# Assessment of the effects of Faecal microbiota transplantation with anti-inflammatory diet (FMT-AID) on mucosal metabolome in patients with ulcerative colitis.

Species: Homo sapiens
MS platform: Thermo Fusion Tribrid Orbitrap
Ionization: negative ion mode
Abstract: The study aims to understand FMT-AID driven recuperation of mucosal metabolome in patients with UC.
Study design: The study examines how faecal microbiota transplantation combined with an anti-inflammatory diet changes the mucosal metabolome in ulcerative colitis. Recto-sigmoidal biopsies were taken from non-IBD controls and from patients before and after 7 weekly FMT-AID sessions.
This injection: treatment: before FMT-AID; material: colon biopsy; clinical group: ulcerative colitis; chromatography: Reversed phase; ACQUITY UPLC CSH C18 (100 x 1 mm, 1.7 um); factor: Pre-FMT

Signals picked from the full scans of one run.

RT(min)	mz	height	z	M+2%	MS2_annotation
10.05	313.2385	3.0e5	1	-
10.05	279.2331	1.4e5	1	-
10.08	233.1548	8.9e5	1	-
10.08	279.1967	2.4e5	1	-
10.08	453.3334	2.0e5	1	-
10.11	495.2964	1.3e5	1	-
10.14	711.5209	1.8e5	1	-	C44H71O7-
10.17	453.2859	1.3e7	1	5	C25H41O7-
10.17	407.2805	7.0e6	1	4
10.17	815.5680	1.4e6	1	-	C48H79O10-
10.17	475.2677	7.4e5	1	-	C25H40NaO7-
10.17	443.2572	4.2e5	1	29
10.17	343.2491	2.0e5	1	-	C19H35O5-
10.23	100.9335	1.0e6	-	-
10.26	293.2124	5.9e5	1	-
10.26	315.2542	2.1e5	1	-	C18H35O4-
10.26	337.2386	1.5e5	1	-
10.29	115.9206	1.1e6	-	-
10.29	451.3543	1.4e5	1	-
10.32	91.0035	4.1e6	-	-
10.32	317.2124	2.4e6	1	-
10.35	506.3252	2.9e5	1	4
10.35	269.2124	2.3e5	1	-
10.41	271.2280	7.7e5	1	-	C16H31O3-
10.41	567.3104	3.3e5	1	-
10.44	295.2280	8.4e6	1	2	C18H31O3-
10.44	481.3647	2.3e6	1	4
10.44	293.2125	5.1e5	1	-
10.44	250.1450	4.5e5	1	-
10.44	363.2154	3.0e5	1	-	C19H32NaO5-
10.44	346.1449	2.2e5	1	-
10.44	471.3359	1.9e5	1	30
10.44	498.3549	1.8e5	1	-
10.47	91.0035	2.9e6	-	-
10.47	371.2440	1.3e5	1	-
10.50	319.2280	1.4e7	1	2
10.50	317.2126	1.3e6	1	7
10.50	276.1607	7.0e5	1	-	C16H22NO3-
10.50	387.2153	4.3e5	1	-	C21H32NaO5-
10.50	301.2174	1.9e5	1	-	C20H29O2-
